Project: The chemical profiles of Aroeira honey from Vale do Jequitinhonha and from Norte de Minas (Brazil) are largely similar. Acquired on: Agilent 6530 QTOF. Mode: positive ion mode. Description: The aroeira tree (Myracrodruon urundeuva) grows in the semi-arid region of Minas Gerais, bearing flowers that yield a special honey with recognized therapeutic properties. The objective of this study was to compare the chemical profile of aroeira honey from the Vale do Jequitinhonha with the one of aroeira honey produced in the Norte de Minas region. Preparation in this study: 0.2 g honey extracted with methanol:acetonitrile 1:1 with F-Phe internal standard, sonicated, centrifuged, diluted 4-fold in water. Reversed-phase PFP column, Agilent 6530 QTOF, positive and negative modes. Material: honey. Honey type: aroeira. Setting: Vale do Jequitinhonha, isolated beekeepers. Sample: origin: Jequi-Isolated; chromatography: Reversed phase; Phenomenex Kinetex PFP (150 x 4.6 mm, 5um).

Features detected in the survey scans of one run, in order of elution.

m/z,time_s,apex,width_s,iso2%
920.773,154,8.9e2,7,-
274.079,155,3.1e3,3,-
385.091,155,2.8e3,3,-
946.274,155,2.7e3,10,-
436.138,155,2.4e3,4,-
316.115,155,2.1e3,5,-
577.106,155,2.0e3,4,-
298.103,155,1.8e3,3,-
143.020,155,1.8e3,4,-
445.124,155,1.7e3,3,-
775.217,155,1.5e3,7,-
1018.292,155,1.4e3,3,-
277.051,155,1.4e3,3,-
280.050,155,1.4e3,3,-
444.627,155,1.3e3,4,-
497.147,155,1.3e3,3,-
442.101,155,1.3e3,8,-
216.983,155,1.2e3,5,-
321.048,155,1.1e3,6,-
387.040,155,1.0e3,3,-
531.082,155,1.0e3,14,-
303.118,155,1.0e3,5,-
289.002,155,9.7e2,4,-
1177.354,155,9.4e2,8,-
947.783,155,9.3e2,8,-
703.697,155,2.7e3,3,-
129.065,155,2.6e3,2,-
1100.338,155,2.4e3,8,-
687.718,155,1.8e3,7,-
261.031,155,1.8e3,5,-
930.800,155,1.4e3,8,-
326.128,155,1.4e3,4,-
1176.374,155,1.4e3,7,-
337.021,155,1.4e3,4,-
1262.891,155,1.2e3,7,-
245.059,155,1.2e3,5,-
678.209,155,1.1e3,5,-
254.073,155,9.3e2,4,-
1271.392,156,2.1e3,7,-
356.146,156,2.1e3,9,-
1011.822,156,1.3e3,7,-
536.218,156,1.1e3,6,-
939.790,156,1.1e3,7,-
1030.819,156,9.5e2,5,-
469.172,156,9.0e2,6,-
1030.321,156,2.8e3,5,-
785.727,156,2.2e3,4,-
106.064,156,1.6e3,3,-
491.140,156,1.2e3,4,-
785.720,157,2.5e3,6,-
1352.422,157,1.3e3,5,-
783.221,157,1.2e3,5,-
1433.438,157,9.3e2,3,-
458.186,157,2.8e3,6,-
1355.435,157,1.5e3,6,-
692.195,157,1.4e3,4,-
184.072,157,1.3e3,5,-
1337.421,157,1.3e3,7,-
1481.464,157,1.2e3,3,-
1027.797,157,1.2e3,8,-
778.234,158,2.7e3,6,-
1288.389,158,2.6e3,5,-
1014.318,158,2.4e3,9,-
1272.406,158,2.0e3,7,-
694.188,158,1.8e3,9,-
473.129,158,1.4e3,2,-
1035.308,158,1.3e3,5,-
778.734,158,1.2e3,5,-
711.149,158,1.1e3,8,-
786.221,159,1.6e3,7,-
783.724,159,1.2e3,5,-
307.101,159,9.6e2,8,-
1101.349,159,3.0e3,8,-
1361.428,159,2.8e3,6,-
511.124,159,1.9e3,7,-
729.157,159,1.8e3,7,-
469.112,159,1.3e3,8,-
1369.412,159,1.3e3,4,-
1353.427,159,1.2e3,7,-
524.716,159,9.9e2,4,-
232.130,160,2.9e3,4,-
1198.359,160,2.5e3,4,-
946.773,160,2.0e3,9,-
692.211,160,1.9e3,4,-
1442.453,160,1.6e3,4,-
549.147,160,1.6e3,7,-
901.211,160,1.4e3,7,-
1182.881,160,1.4e3,7,-
531.139,160,1.2e3,4,-
554.095,160,9.0e2,5,-
597.189,160,2.8e3,4,-
369.030,160,2.1e3,9,-
1271.895,160,2.0e3,8,-
526.147,160,1.5e3,10,-
578.219,160,1.5e3,5,-
549.139,160,1.4e3,7,-
207.027,160,1.3e3,5,-
1193.373,160,1.3e3,4,-
266.124,160,9.6e2,3,-
1523.473,160,9.5e2,5,-
308.135,160,8.6e2,3,-
687.214,161,2.9e3,5,-
316.115,161,2.6e3,4,-
337.022,161,2.6e3,12,-
288.113,161,2.2e3,3,-
345.101,161,1.6e3,6,-
524.222,161,1.6e3,8,-
305.133,161,1.6e3,5,-
761.226,161,1.6e3,2,-
271.044,161,1.5e3,5,-
721.151,161,1.4e3,4,-
513.121,161,1.4e3,10,-
379.032,161,1.3e3,5,-
409.128,161,1.0e3,6,-
127.071,161,9.7e2,10,-
498.070,161,9.4e2,4,-
452.109,161,9.3e2,4,-
741.156,161,8.5e2,4,-
245.052,161,2.7e3,5,-
354.104,161,2.5e3,7,-
394.172,161,2.5e3,3,-
549.094,161,2.2e3,14,-
298.101,161,1.9e3,3,-
199.019,161,1.9e3,10,-
264.143,161,1.7e3,2,-
205.029,161,1.4e3,15,-
287.124,161,1.3e3,15,-
280.051,161,1.3e3,4,-
648.235,161,1.2e3,4,-
114.092,161,1.2e3,3,-
114.059,161,1.2e3,3,-
659.197,161,8.6e2,3,-
1047.291,162,2.7e3,5,-
407.105,162,1.7e3,8,-
369.082,162,1.6e3,8,-
283.040,162,1.6e3,8,-
379.036,162,1.4e3,9,-
346.111,162,1.4e3,5,-
143.083,162,1.3e3,3,-
301.048,162,1.3e3,18,-
275.993,162,1.0e3,7,-
1065.267,162,1.0e3,4,-
247.080,162,9.5e2,7,-
144.020,162,9.2e2,6,-
264.075,163,3.2e3,6,-
116.047,163,3.1e3,2,-
261.029,163,3.1e3,9,-
245.051,163,2.8e3,10,-
397.043,163,2.8e3,9,-
664.204,163,2.5e3,2,-
136.040,163,2.4e3,4,-
331.060,163,2.2e3,11,-
289.000,163,2.2e3,10,-
125.048,163,2.2e3,5,-
159.023,163,1.8e3,17,-
657.073,163,1.7e3,8,-
305.076,163,1.5e3,8,-
387.085,163,1.5e3,2,-
1083.267,163,1.5e3,5,-
146.116,163,1.2e3,3,-
176.967,163,1.2e3,13,-
451.611,163,1.1e3,3,-
340.150,163,1.1e3,2,-
279.002,163,9.3e2,8,-
135.043,163,8.8e2,10,-
615.182,163,8.7e2,5,-
309.009,163,8.4e2,6,-
641.100,163,2.3e3,12,-
277.050,163,2.2e3,12,-
423.081,163,1.5e3,6,-
271.039,163,1.5e3,4,-
387.041,163,1.4e3,11,-
273.029,163,1.3e3,5,-
885.238,163,1.1e3,4,-
325.070,163,1.1e3,9,-
227.042,163,1.0e3,8,-
541.170,163,8.6e2,3,-
923.205,163,8.4e2,5,-
310.138,163,8.4e2,4,-
204.056,164,3.1e3,24,-
110.068,164,2.4e3,9,-
291.041,164,2.1e3,5,-
321.050,164,2.1e3,13,-
122.097,164,2.0e3,4,-
495.019,164,1.9e3,12,-
158.081,164,1.8e3,12,-
112.076,164,1.6e3,15,-
167.021,164,1.5e3,4,-
548.147,164,1.5e3,11,-
1145.263,164,1.2e3,7,-
759.160,164,1.2e3,3,-
129.054,164,1.1e3,7,-
183.022,164,9.8e2,3,-
175.019,164,8.7e2,3,-
307.011,164,2.7e3,8,-
140.986,164,1.8e3,23,-
161.027,164,1.8e3,8,-
231.021,164,1.4e3,5,-
921.218,164,1.2e3,7,-
156.021,164,1.0e3,10,-
622.167,164,9.8e2,4,-
445.082,164,8.4e2,3,-
146.022,165,2.4e3,12,-
589.127,165,2.2e3,10,-
307.061,165,2.0e3,14,-
243.016,165,1.6e3,7,-
295.011,165,1.5e3,9,-
282.073,165,1.4e3,5,-
319.102,165,1.4e3,8,-
182.535,165,1.3e3,11,-
435.018,165,1.1e3,11,-
129.074,165,1.0e3,9,-
168.959,165,1.0e3,13,-
1089.285,165,9.3e2,6,-
198.969,165,3.1e3,15,-
433.019,165,3.0e3,10,-
234.990,165,3.0e3,14,-
152.985,165,2.5e3,30,-
171.023,165,1.6e3,5,-
427.076,165,1.5e3,20,-
277.089,165,1.3e3,13,-
463.069,165,1.1e3,12,-
595.071,165,1.1e3,11,-
422.166,166,2.3e3,14,-
451.031,166,2.1e3,18,-
585.115,166,2.0e3,8,-
597.109,166,2.0e3,16,-
441.179,166,1.6e3,11,-
173.030,166,1.4e3,9,-
291.114,166,1.4e3,4,-
368.110,166,1.3e3,8,-
257.054,166,1.2e3,7,-
188.090,166,1.1e3,4,-
387.037,166,9.1e2,5,-
236.987,166,8.4e2,4,-
291.039,166,2.4e3,11,-
279.039,166,1.9e3,11,-
296.074,166,1.3e3,3,-
435.140,166,1.3e3,4,-
231.015,166,1.2e3,4,-
417.050,166,1.2e3,3,-
156.958,166,1.1e3,17,-
657.067,166,1.1e3,7,-
759.153,166,8.9e2,6,-
280.094,167,1.3e3,10,-
310.140,167,1.3e3,3,-
101.007,167,1.3e3,18,-
128.986,167,1.2e3,11,-
217.030,167,9.4e2,15,-
374.163,167,8.8e2,8,-
219.017,167,2.7e3,5,-
114.997,167,1.7e3,19,-
465.067,167,1.3e3,7,-
453.032,167,9.3e2,5,-
287.073,167,8.5e2,6,-
112.050,168,2.9e3,6,-
189.010,168,2.5e3,11,-
292.137,168,1.6e3,4,-
146.026,168,1.6e3,4,-
142.994,168,1.5e3,6,-
204.084,168,1.1e3,4,-
167.026,168,1.5e3,11,-
309.049,168,1.5e3,14,-
215.112,168,1.0e3,5,-
273.073,169,1.6e3,3,-
102.128,169,1.2e3,12,-
257.058,169,9.6e2,6,-
481.079,169,8.4e2,13,-
215.048,169,2.0e3,8,-
254.995,169,1.2e3,6,-
133.049,169,1.2e3,9,-
319.145,169,1.1e3,8,-
369.076,169,1.1e3,12,-
175.021,169,1.1e3,4,-
150.113,169,1.0e3,8,-
155.951,169,8.7e2,9,-
259.038,170,3.0e3,6,-
321.116,170,2.9e3,15,-
437.055,170,2.3e3,17,-
126.970,170,1.8e3,10,-
332.967,170,1.6e3,21,-
383.077,170,1.6e3,10,-
152.023,170,1.4e3,11,-
243.104,170,1.2e3,7,-
273.065,170,1.2e3,6,-
129.056,170,9.0e2,3,-
200.546,170,8.9e2,6,-
319.100,170,3.0e3,9,-
206.044,170,2.7e3,4,-
124.991,170,2.5e3,12,-
296.077,170,1.8e3,5,-
292.140,170,1.7e3,16,-
112.993,170,1.4e3,10,-
207.030,170,1.4e3,20,-
417.051,170,1.3e3,7,-
390.136,170,1.2e3,5,-
415.100,170,1.2e3,6,-
280.995,170,1.2e3,5,-
168.956,170,1.1e3,5,-
217.107,170,1.1e3,9,-
219.018,171,2.7e3,20,-
124.040,171,1.9e3,9,-
140.962,171,1.5e3,15,-
319.153,171,1.3e3,6,-
211.019,171,1.2e3,15,-
295.062,171,1.1e3,5,-
185.005,171,1.1e3,11,-
397.090,171,1.1e3,6,-
390.140,171,1.0e3,4,-
462.163,171,9.4e2,13,-
187.972,171,8.8e2,4,-
249.034,171,2.1e3,5,-
479.050,171,1.5e3,6,-
264.997,171,1.1e3,6,-
525.143,171,1.1e3,8,-
233.029,171,9.0e2,5,-
126.948,172,3.0e3,24,-
296.124,172,2.9e3,6,-
114.065,172,1.3e3,5,-
396.129,172,1.3e3,6,-
319.062,172,1.1e3,7,-
250.084,172,1.0e3,5,-
231.085,172,1.0e3,3,-
100.957,172,9.2e2,18,-
114.948,172,3.0e3,19,-
229.029,172,2.1e3,17,-
130.993,172,2.0e3,24,-
305.082,172,1.9e3,13,-
252.956,172,1.8e3,12,-
301.017,172,1.7e3,13,-
131.017,172,1.4e3,10,-
199.058,172,1.0e3,4,-
513.032,172,9.3e2,15,-
301.053,172,8.8e2,8,-
291.037,173,1.8e3,4,-
212.924,173,1.7e3,22,-
244.942,173,1.6e3,37,-
441.299,173,1.0e3,10,-
541.172,173,2.2e3,10,-
111.050,173,1.6e3,3,-
511.158,173,1.6e3,10,-
286.094,173,1.4e3,18,-
100.932,173,1.4e3,21,-
300.114,173,1.4e3,8,-
298.107,173,1.0e3,4,-
239.014,173,9.8e2,4,-
236.150,174,2.7e3,8,-
185.041,174,2.4e3,6,-
272.964,174,1.9e3,18,-
261.028,174,1.9e3,5,-
479.045,174,1.6e3,21,-
451.141,174,1.1e3,13,-
174.992,174,1.0e3,6,-
142.086,174,9.2e2,11,-
144.981,174,1.7e3,18,-
188.092,174,1.3e3,14,-
254.992,174,1.2e3,3,-
317.085,174,1.2e3,7,-
108.045,175,3.2e3,8,-
497.057,175,2.6e3,22,-
127.073,175,1.1e3,19,-
102.997,175,9.6e2,23,-
163.039,175,9.3e2,7,-
259.084,175,1.4e3,9,-
437.125,175,1.2e3,16,-
144.982,175,1.2e3,9,-
102.944,175,1.1e3,3,-
145.103,175,1.0e3,6,-
241.944,176,2.1e3,13,-
409.131,176,1.3e3,7,-
244.116,176,1.2e3,6,-
114.091,176,1.2e3,10,-
143.082,176,1.1e3,9,-
114.063,176,1.1e3,8,-
297.242,176,9.8e2,6,-
132.102,176,9.6e2,9,-
333.081,176,9.4e2,8,-
245.063,176,1.7e3,4,-
279.162,176,1.3e3,7,-
176.964,176,9.3e2,6,-
335.137,176,8.6e2,9,-
347.147,176,8.6e2,5,-
180.066,177,1.6e3,5,-
136.991,177,1.3e3,7,-
309.127,177,1.2e3,10,-
250.087,177,1.0e3,4,-
280.136,177,2.7e3,5,-
417.047,177,1.4e3,13,-
217.114,177,1.2e3,4,-
259.080,177,1.2e3,7,-
233.025,177,9.6e2,6,-
146.057,177,9.2e2,7,-
311.142,177,8.5e2,11,-
136.074,178,1.3e3,6,-
126.055,178,1.2e3,15,-
382.082,178,1.0e3,3,-
263.130,178,8.9e2,4,-
296.125,178,2.3e3,7,-
185.039,178,2.3e3,6,-
140.959,178,1.6e3,8,-
